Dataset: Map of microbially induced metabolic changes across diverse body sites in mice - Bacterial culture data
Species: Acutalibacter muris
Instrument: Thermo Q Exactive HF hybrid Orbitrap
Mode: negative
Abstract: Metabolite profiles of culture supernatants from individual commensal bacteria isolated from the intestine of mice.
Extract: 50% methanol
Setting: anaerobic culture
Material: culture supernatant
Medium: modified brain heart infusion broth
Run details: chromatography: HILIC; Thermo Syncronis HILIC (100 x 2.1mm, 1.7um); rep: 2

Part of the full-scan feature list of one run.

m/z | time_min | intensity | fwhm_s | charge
206.996 | 4.50 | 1.4e4 | 6 | -
361.114 | 4.50 | 1.4e4 | 6 | -
324.092 | 4.50 | 1.3e4 | 6 | -
157.967 | 4.50 | 1.1e4 | 29 | -
180.899 | 4.52 | 2.0e4 | 25 | -
298.139 | 4.52 | 1.2e4 | 12 | -
331.092 | 4.52 | 1.2e4 | 4 | -
84.990 | 4.53 | 9.4e4 | 26 | -
188.932 | 4.53 | 2.0e4 | 23 | -
113.988 | 4.53 | 1.5e4 | 37 | -
250.071 | 4.53 | 1.3e4 | 5 | -
157.872 | 4.54 | 9.6e4 | 22 | -
220.813 | 4.54 | 7.7e4 | 12 | -
244.849 | 4.54 | 3.2e4 | 12 | -
222.810 | 4.54 | 1.9e4 | 16 | -
180.972 | 4.54 | 1.3e4 | 8 | -
218.816 | 4.55 | 8.0e4 | 12 | -
249.807 | 4.55 | 6.1e4 | 10 | -
185.949 | 4.55 | 5.7e4 | 26 | -
339.198 | 4.55 | 3.7e4 | 11 | 1
159.869 | 4.55 | 2.9e4 | 11 | -
246.846 | 4.55 | 2.8e4 | 7 | -
162.838 | 4.55 | 2.1e4 | 11 | -
160.841 | 4.55 | 2.1e4 | 13 | -
284.098 | 4.55 | 1.7e4 | 30 | -
283.067 | 4.55 | 1.7e4 | 6 | -
167.836 | 4.55 | 1.6e4 | 8 | -
169.833 | 4.55 | 1.4e4 | 8 | -
437.238 | 4.55 | 1.1e4 | 12 | -
134.864 | 4.56 | 9.1e4 | 26 | -
134.865 | 4.56 | 5.6e4 | 30 | -
157.036 | 4.56 | 3.3e4 | 5 | -
398.090 | 4.56 | 1.4e4 | 30 | -
144.943 | 4.56 | 1.3e4 | 23 | -
258.914 | 4.56 | 1.3e4 | 23 | -
376.113 | 4.56 | 1.3e4 | 4 | -
416.165 | 4.56 | 1.1e4 | 6 | -
173.056 | 4.58 | 9.5e4 | 7 | -
113.035 | 4.58 | 6.0e4 | 6 | -
143.045 | 4.58 | 2.1e4 | 6 | -
298.176 | 4.58 | 1.1e4 | 6 | -
202.035 | 4.59 | 7.4e4 | 6 | -
325.183 | 4.59 | 6.1e4 | 14 | 1
261.087 | 4.59 | 2.1e4 | 5 | -
263.100 | 4.59 | 1.7e4 | 6 | -
353.131 | 4.59 | 1.6e4 | 5 | -
341.043 | 4.60 | 6.8e4 | 5 | 1
401.959 | 4.60 | 4.7e4 | 5 | -
403.956 | 4.60 | 4.3e4 | 5 | 1
197.129 | 4.60 | 3.8e4 | 5 | -
299.076 | 4.60 | 2.8e4 | 5 | -
505.226 | 4.60 | 2.5e4 | 3 | -
369.030 | 4.60 | 2.3e4 | 5 | -
331.149 | 4.60 | 1.9e4 | 5 | -
325.079 | 4.60 | 1.9e4 | 5 | -
300.101 | 4.60 | 1.6e4 | 5 | -
396.061 | 4.60 | 1.2e4 | 3 | -
336.040 | 4.60 | 1.1e4 | 3 | -
301.074 | 4.60 | 1.1e4 | 3 | -
326.095 | 4.61 | 5.4e4 | 5 | -
348.116 | 4.61 | 4.9e4 | 5 | 1
387.048 | 4.61 | 3.7e4 | 5 | -
242.115 | 4.61 | 3.5e4 | 5 | -
136.909 | 4.61 | 1.2e4 | 43 | -
328.186 | 4.62 | 8.6e4 | 6 | 1
146.923 | 4.62 | 3.4e4 | 17 | -
255.821 | 4.62 | 3.3e4 | 8 | -
151.060 | 4.62 | 3.2e4 | 10 | -
207.918 | 4.62 | 2.3e4 | 6 | -
526.224 | 4.62 | 1.8e4 | 5 | -
174.001 | 4.62 | 1.2e4 | 6 | -
259.815 | 4.62 | 1.1e4 | 7 | -
311.167 | 4.63 | 5.6e4 | 12 | -
257.818 | 4.63 | 3.1e4 | 8 | -
193.815 | 4.63 | 2.9e4 | 9 | -
101.980 | 4.63 | 2.4e4 | 6 | -
224.826 | 4.63 | 1.8e4 | 8 | -
332.099 | 4.63 | 1.8e4 | 35 | -
153.868 | 4.63 | 1.2e4 | 16 | -
229.938 | 4.63 | 1.2e4 | 30 | -
148.918 | 4.63 | 1.2e4 | 14 | -
194.923 | 4.63 | 1.1e4 | 15 | -
201.801 | 4.64 | 6.3e4 | 9 | -
311.881 | 4.64 | 1.6e4 | 4 | -
248.843 | 4.64 | 1.1e4 | 4 | -
128.008 | 4.66 | 4.7e4 | 3 | -
392.142 | 4.66 | 3.7e4 | 4 | -
208.855 | 4.66 | 3.1e4 | 5 | -
285.144 | 4.66 | 2.7e4 | 7 | -
387.139 | 4.66 | 2.2e4 | 6 | -
229.959 | 4.66 | 2.2e4 | 3 | -
222.829 | 4.66 | 2.1e4 | 6 | -
313.879 | 4.66 | 1.0e4 | 4 | -
245.059 | 4.67 | 5.9e4 | 5 | -
292.869 | 4.67 | 5.7e4 | 7 | -
388.186 | 4.67 | 4.2e4 | 4 | -
300.790 | 4.67 | 4.1e4 | 4 | -
187.041 | 4.67 | 2.5e4 | 5 | -
252.086 | 4.67 | 2.5e4 | 5 | -
297.151 | 4.67 | 2.1e4 | 9 | -
302.789 | 4.67 | 1.9e4 | 4 | -
182.093 | 4.67 | 1.8e4 | 6 | -
215.103 | 4.67 | 1.3e4 | 5 | -
242.012 | 4.68 | 4.8e4 | 5 | -
127.648 | 4.68 | 2.9e4 | 4 | -
501.200 | 4.68 | 2.4e4 | 4 | -
175.024 | 4.68 | 2.0e4 | 5 | -
112.953 | 4.68 | 1.6e4 | 7 | -
517.228 | 4.68 | 1.6e4 | 3 | -
185.946 | 4.68 | 1.3e4 | 3 | -
358.124 | 4.68 | 1.1e4 | 11 | -
164.011 | 4.69 | 3.8e4 | 8 | -
321.172 | 4.69 | 3.0e4 | 4 | -
616.296 | 4.69 | 1.6e4 | 2 | -
374.101 | 4.69 | 1.6e4 | 4 | -
343.124 | 4.69 | 1.3e4 | 7 | -
564.164 | 4.69 | 1.3e4 | 11 | -
473.169 | 4.69 | 1.3e4 | 3 | -
320.996 | 4.69 | 1.1e4 | 6 | -
153.019 | 4.69 | 1.1e4 | 8 | -
232.931 | 4.70 | 1.0e5 | 10 | -
360.176 | 4.70 | 8.0e4 | 7 | 1
699.375 | 4.70 | 7.0e4 | 4 | 1
282.977 | 4.70 | 6.9e4 | 5 | -
246.058 | 4.70 | 6.0e4 | 5 | -
539.106 | 4.70 | 6.0e4 | 4 | -
600.307 | 4.70 | 5.4e4 | 5 | 1
295.090 | 4.70 | 5.0e4 | 7 | -
229.936 | 4.70 | 4.7e4 | 8 | -
121.029 | 4.70 | 4.3e4 | 12 | -
373.991 | 4.70 | 3.6e4 | 8 | -
61.979 | 4.70 | 3.4e4 | 5 | -
600.268 | 4.70 | 3.4e4 | 3 | -
456.069 | 4.70 | 2.7e4 | 6 | -
269.962 | 4.70 | 2.7e4 | 7 | -
456.210 | 4.70 | 2.7e4 | 4 | -
396.012 | 4.70 | 2.3e4 | 11 | -
246.933 | 4.70 | 2.2e4 | 5 | -
174.040 | 4.70 | 2.2e4 | 13 | -
216.050 | 4.70 | 2.1e4 | 12 | -
139.006 | 4.70 | 1.9e4 | 11 | -
127.654 | 4.70 | 1.9e4 | 3 | -
285.061 | 4.70 | 1.8e4 | 7 | -
382.045 | 4.70 | 1.8e4 | 4 | -
322.025 | 4.70 | 1.8e4 | 3 | -
351.999 | 4.70 | 1.6e4 | 8 | -
169.958 | 4.70 | 1.6e4 | 6 | -
128.386 | 4.70 | 1.6e4 | 7 | -
265.147 | 4.70 | 1.5e4 | 15 | -
639.333 | 4.70 | 1.5e4 | 3 | -
210.957 | 4.70 | 1.5e4 | 11 | -
191.972 | 4.70 | 1.4e4 | 5 | -
128.634 | 4.70 | 1.1e4 | 4 | -
137.966 | 4.70 | 1.1e4 | 13 | -
263.079 | 4.71 | 9.4e4 | 5 | 1
477.194 | 4.71 | 7.9e4 | 4 | 1
355.014 | 4.71 | 7.0e4 | 4 | -
394.100 | 4.71 | 6.3e4 | 4 | -
228.100 | 4.71 | 6.1e4 | 5 | -
512.208 | 4.71 | 4.8e4 | 5 | 1
287.123 | 4.71 | 4.6e4 | 5 | -
189.040 | 4.71 | 4.5e4 | 5 | -
318.998 | 4.71 | 3.2e4 | 4 | -
414.143 | 4.71 | 3.1e4 | 13 | -
188.941 | 4.71 | 2.7e4 | 8 | -
529.150 | 4.71 | 2.6e4 | 5 | -
334.100 | 4.71 | 2.4e4 | 5 | -
368.030 | 4.71 | 2.2e4 | 4 | -
328.053 | 4.71 | 2.2e4 | 4 | -
294.129 | 4.71 | 2.0e4 | 11 | -
459.244 | 4.71 | 1.9e4 | 5 | -
364.036 | 4.71 | 1.9e4 | 11 | -
419.155 | 4.71 | 1.9e4 | 4 | -
128.417 | 4.71 | 1.9e4 | 6 | -
267.952 | 4.71 | 1.8e4 | 15 | -
415.136 | 4.71 | 1.7e4 | 13 | -
359.001 | 4.71 | 1.6e4 | 11 | -
286.880 | 4.71 | 1.5e4 | 6 | -
316.150 | 4.71 | 1.5e4 | 8 | -
225.965 | 4.71 | 1.5e4 | 7 | -
554.280 | 4.71 | 1.4e4 | 4 | -
154.998 | 4.71 | 1.4e4 | 4 | -
444.033 | 4.71 | 1.4e4 | 7 | -
100.040 | 4.71 | 1.4e4 | 5 | -
185.092 | 4.71 | 1.3e4 | 9 | -
127.440 | 4.71 | 1.2e4 | 6 | -
473.059 | 4.71 | 1.2e4 | 2 | -
373.032 | 4.71 | 1.2e4 | 5 | -
245.061 | 4.71 | 1.1e4 | 5 | -
357.142 | 4.72 | 2.5e4 | 4 | -
269.939 | 4.72 | 2.3e4 | 11 | -
182.009 | 4.72 | 1.8e4 | 14 | -
63.992 | 4.72 | 1.8e4 | 15 | -
414.035 | 4.72 | 1.7e4 | 3 | -
82.954 | 4.72 | 1.7e4 | 9 | -
166.008 | 4.72 | 1.4e4 | 7 | -
293.141 | 4.73 | 5.4e4 | 5 | -
317.116 | 4.73 | 4.6e4 | 5 | -
201.039 | 4.73 | 4.0e4 | 4 | -
246.087 | 4.73 | 3.1e4 | 4 | -
124.954 | 4.73 | 1.9e4 | 11 | -
157.930 | 4.73 | 1.8e4 | 7 | -
127.684 | 4.73 | 1.8e4 | 7 | -
59.996 | 4.73 | 1.5e4 | 12 | -
258.074 | 4.73 | 1.4e4 | 5 | -
213.123 | 4.74 | 9.7e4 | 11 | -
128.026 | 4.74 | 5.6e4 | 8 | -
128.044 | 4.74 | 5.5e4 | 5 | -
191.030 | 4.74 | 3.9e4 | 10 | -
228.986 | 4.74 | 3.7e4 | 13 | -
127.648 | 4.74 | 3.1e4 | 5 | -
375.129 | 4.74 | 2.9e4 | 4 | -
228.959 | 4.74 | 2.9e4 | 10 | -
128.423 | 4.74 | 2.8e4 | 10 | -
441.041 | 4.74 | 2.5e4 | 6 | -
277.139 | 4.74 | 2.2e4 | 8 | -
124.987 | 4.74 | 1.9e4 | 15 | -
505.192 | 4.74 | 1.9e4 | 3 | -
130.050 | 4.74 | 1.8e4 | 22 | -
328.150 | 4.74 | 1.6e4 | 9 | -
131.042 | 4.74 | 1.5e4 | 8 | -
591.061 | 4.74 | 1.4e4 | 5 | -
375.991 | 4.74 | 1.3e4 | 4 | -
355.006 | 4.74 | 1.3e4 | 5 | -
272.956 | 4.74 | 1.2e4 | 5 | -
280.925 | 4.74 | 1.1e4 | 8 | -
161.913 | 4.74 | 1.1e4 | 4 | -
249.084 | 4.74 | 1.1e4 | 5 | -
408.168 | 4.75 | 9.7e4 | 9 | -
406.124 | 4.75 | 7.9e4 | 4 | 1
472.268 | 4.75 | 6.8e4 | 7 | -
310.996 | 4.75 | 4.9e4 | 10 | -
128.047 | 4.75 | 4.8e4 | 7 | -
430.082 | 4.75 | 4.2e4 | 10 | -
442.038 | 4.75 | 3.6e4 | 7 | -
301.139 | 4.75 | 3.4e4 | 8 | -
96.960 | 4.75 | 3.2e4 | 15 | -
146.923 | 4.75 | 2.7e4 | 2 | -
290.954 | 4.75 | 2.6e4 | 16 | -
124.991 | 4.75 | 2.4e4 | 7 | -
85.012 | 4.75 | 2.3e4 | 19 | -
606.319 | 4.75 | 2.1e4 | 3 | -
227.066 | 4.75 | 1.9e4 | 5 | -
416.936 | 4.75 | 1.9e4 | 5 | -
602.281 | 4.75 | 1.8e4 | 2 | -
127.654 | 4.75 | 1.8e4 | 5 | -
340.077 | 4.75 | 1.8e4 | 4 | -
443.176 | 4.75 | 1.7e4 | 4 | -
446.056 | 4.75 | 1.5e4 | 6 | -
151.947 | 4.75 | 1.5e4 | 10 | -
336.949 | 4.75 | 1.3e4 | 12 | -
176.997 | 4.75 | 1.2e4 | 2 | -
651.327 | 4.76 | 4.2e4 | 5 | 1
261.958 | 4.76 | 3.4e4 | 5 | -
503.212 | 4.76 | 2.4e4 | 3 | -
128.044 | 4.77 | 5.8e4 | 3 | -
423.223 | 4.77 | 4.5e4 | 5 | -
219.062 | 4.77 | 3.3e4 | 5 | -
180.052 | 4.77 | 3.0e4 | 6 | -
61.997 | 4.77 | 2.9e4 | 9 | -
107.036 | 4.77 | 2.4e4 | 3 | -
128.088 | 4.77 | 2.1e4 | 7 | -
308.199 | 4.77 | 1.6e4 | 5 | -
214.071 | 4.77 | 1.3e4 | 12 | -
232.081 | 4.77 | 1.2e4 | 12 | -
374.170 | 4.78 | 7.6e4 | 4 | 1
312.996 | 4.78 | 5.5e4 | 10 | -
187.990 | 4.78 | 3.9e4 | 18 | -
170.023 | 4.78 | 3.7e4 | 5 | -
180.878 | 4.78 | 3.3e4 | 6 | -
231.944 | 4.78 | 2.9e4 | 5 | -
276.076 | 4.78 | 2.4e4 | 12 | -
346.972 | 4.78 | 2.4e4 | 11 | -
347.045 | 4.78 | 2.2e4 | 12 | -
359.144 | 4.78 | 2.0e4 | 4 | -
233.971 | 4.78 | 1.5e4 | 4 | -
244.949 | 4.78 | 1.4e4 | 11 | -
251.006 | 4.78 | 1.3e4 | 4 | -
199.108 | 4.78 | 1.2e4 | 8 | -
216.035 | 4.79 | 8.5e4 | 2 | -
372.158 | 4.79 | 6.7e4 | 4 | -
422.170 | 4.79 | 5.3e4 | 3 | -
411.223 | 4.79 | 3.1e4 | 13 | -
305.113 | 4.79 | 2.4e4 | 5 | -
314.991 | 4.79 | 2.4e4 | 10 | -
323.880 | 4.79 | 2.1e4 | 4 | -
358.004 | 4.79 | 2.0e4 | 10 | -
98.949 | 4.79 | 1.5e4 | 13 | -
172.020 | 4.79 | 1.2e4 | 3 | -
277.072 | 4.80 | 1.0e5 | 14 | 1
190.071 | 4.80 | 6.8e4 | 5 | -
134.075 | 4.80 | 4.1e4 | 6 | -
245.113 | 4.80 | 3.4e4 | 5 | -
309.094 | 4.80 | 3.3e4 | 7 | -
424.029 | 4.80 | 3.0e4 | 6 | -
393.186 | 4.80 | 3.0e4 | 4 | -
295.946 | 4.80 | 2.6e4 | 13 | -
312.975 | 4.80 | 2.1e4 | 11 | -
455.249 | 4.80 | 2.1e4 | 6 | -
201.967 | 4.80 | 1.8e4 | 7 | -
225.933 | 4.80 | 1.8e4 | 4 | -
275.965 | 4.80 | 1.2e4 | 11 | -
318.736 | 4.81 | 1.1e5 | 19 | -
128.008 | 4.81 | 8.9e4 | 2 | -
235.032 | 4.81 | 6.0e4 | 15 | -
265.110 | 4.81 | 4.8e4 | 4 | -
260.113 | 4.81 | 4.4e4 | 12 | -
61.997 | 4.81 | 3.3e4 | 4 | -
212.001 | 4.81 | 2.9e4 | 4 | -
89.040 | 4.81 | 1.9e4 | 14 | -
381.084 | 4.81 | 1.5e4 | 5 | -
61.979 | 4.81 | 1.4e4 | 2 | -
401.166 | 4.81 | 1.3e4 | 4 | -
270.145 | 4.81 | 1.1e4 | 4 | -
85.029 | 4.82 | 8.6e4 | 9 | -
358.142 | 4.82 | 7.5e4 | 4 | -
338.171 | 4.82 | 6.9e4 | 5 | -
185.056 | 4.82 | 6.7e4 | 12 | -
278.980 | 4.82 | 6.3e4 | 11 | -
306.967 | 4.82 | 6.2e4 | 14 | -
211.996 | 4.82 | 5.6e4 | 15 | -
162.048 | 4.82 | 4.7e4 | 11 | -
421.181 | 4.82 | 3.5e4 | 7 | -
240.048 | 4.82 | 3.2e4 | 22 | -
373.123 | 4.82 | 3.0e4 | 5 | -
128.025 | 4.82 | 2.7e4 | 3 | -
165.990 | 4.82 | 2.3e4 | 15 | -
547.166 | 4.82 | 2.2e4 | 6 | -
436.180 | 4.82 | 1.7e4 | 7 | -
334.998 | 4.82 | 1.6e4 | 6 | -
518.233 | 4.82 | 1.6e4 | 2 | -
414.140 | 4.82 | 1.3e4 | 11 | -
231.097 | 4.82 | 1.3e4 | 9 | -
361.008 | 4.82 | 1.3e4 | 8 | -
271.985 | 4.82 | 1.3e4 | 11 | -
423.196 | 4.82 | 1.3e4 | 6 | -
364.017 | 4.82 | 1.2e4 | 8 | -
273.964 | 4.83 | 9.3e4 | 16 | -
388.186 | 4.83 | 9.2e4 | 4 | 1
256.118 | 4.83 | 7.7e4 | 10 | 1
229.959 | 4.83 | 5.4e4 | 18 | -
146.923 | 4.83 | 4.7e4 | 4 | -
293.048 | 4.83 | 3.4e4 | 10 | -
114.027 | 4.83 | 3.3e4 | 9 | -
102.027 | 4.83 | 3.0e4 | 10 | -
95.013 | 4.83 | 2.9e4 | 11 | -
319.982 | 4.83 | 2.9e4 | 15 | -
243.134 | 4.83 | 2.6e4 | 7 | -
144.038 | 4.83 | 2.4e4 | 10 | -
227.053 | 4.83 | 2.3e4 | 13 | -
397.207 | 4.83 | 2.1e4 | 10 | -
406.142 | 4.83 | 1.9e4 | 2 | -
269.113 | 4.83 | 1.7e4 | 6 | -
378.983 | 4.83 | 1.3e4 | 11 | -
376.084 | 4.83 | 1.3e4 | 7 | -
273.071 | 4.83 | 1.1e4 | 4 | -
125.024 | 4.84 | 3.6e4 | 10 | -
169.025 | 4.84 | 2.5e4 | 44 | -
285.144 | 4.84 | 2.4e4 | 12 | -
231.955 | 4.84 | 2.2e4 | 17 | -
237.079 | 4.84 | 2.1e4 | 3 | -
165.040 | 4.84 | 2.0e4 | 9 | -
297.078 | 4.84 | 1.8e4 | 14 | -
177.040 | 4.84 | 1.7e4 | 15 | -
217.930 | 4.84 | 1.6e4 | 10 | -
273.977 | 4.84 | 1.5e4 | 13 | -
173.925 | 4.84 | 1.4e4 | 22 | -
313.879 | 4.84 | 1.1e4 | 13 | -
163.928 | 4.84 | 1.1e4 | 9 | -
94.004 | 4.84 | 1.1e4 | 11 | -
130.014 | 4.85 | 9.9e4 | 5 | -
310.076 | 4.85 | 3.2e4 | 6 | -
270.090 | 4.85 | 3.2e4 | 12 | -
309.042 | 4.85 | 2.9e4 | 4 | -
144.991 | 4.85 | 2.6e4 | 4 | -
89.008 | 4.85 | 2.0e4 | 16 | -
362.016 | 4.85 | 1.4e4 | 7 | -
259.129 | 4.85 | 1.2e4 | 13 | -
301.085 | 4.85 | 1.1e4 | 4 | -
181.059 | 4.86 | 5.6e4 | 13 | -
61.979 | 4.86 | 3.9e4 | 13 | -
441.197 | 4.86 | 3.7e4 | 8 | 1
369.114 | 4.86 | 3.6e4 | 41 | -
278.069 | 4.86 | 2.6e4 | 6 | -
101.980 | 4.86 | 2.5e4 | 6 | -
184.072 | 4.86 | 2.1e4 | 7 | -
248.921 | 4.86 | 2.1e4 | 10 | -
308.076 | 4.86 | 1.6e4 | 3 | -
246.949 | 4.86 | 1.3e4 | 7 | -
293.113 | 4.86 | 1.2e4 | 3 | -
83.013 | 4.86 | 1.2e4 | 6 | -
266.075 | 4.86 | 1.2e4 | 11 | -
174.001 | 4.86 | 1.1e4 | 6 | -
128.008 | 4.87 | 1.1e5 | 4 | -
347.093 | 4.87 | 8.4e4 | 16 | -
128.062 | 4.87 | 7.0e4 | 4 | -
146.965 | 4.87 | 5.9e4 | 7 | -
249.807 | 4.87 | 4.5e4 | 9 | -
129.975 | 4.87 | 3.3e4 | 6 | -
207.918 | 4.87 | 3.2e4 | 8 | -
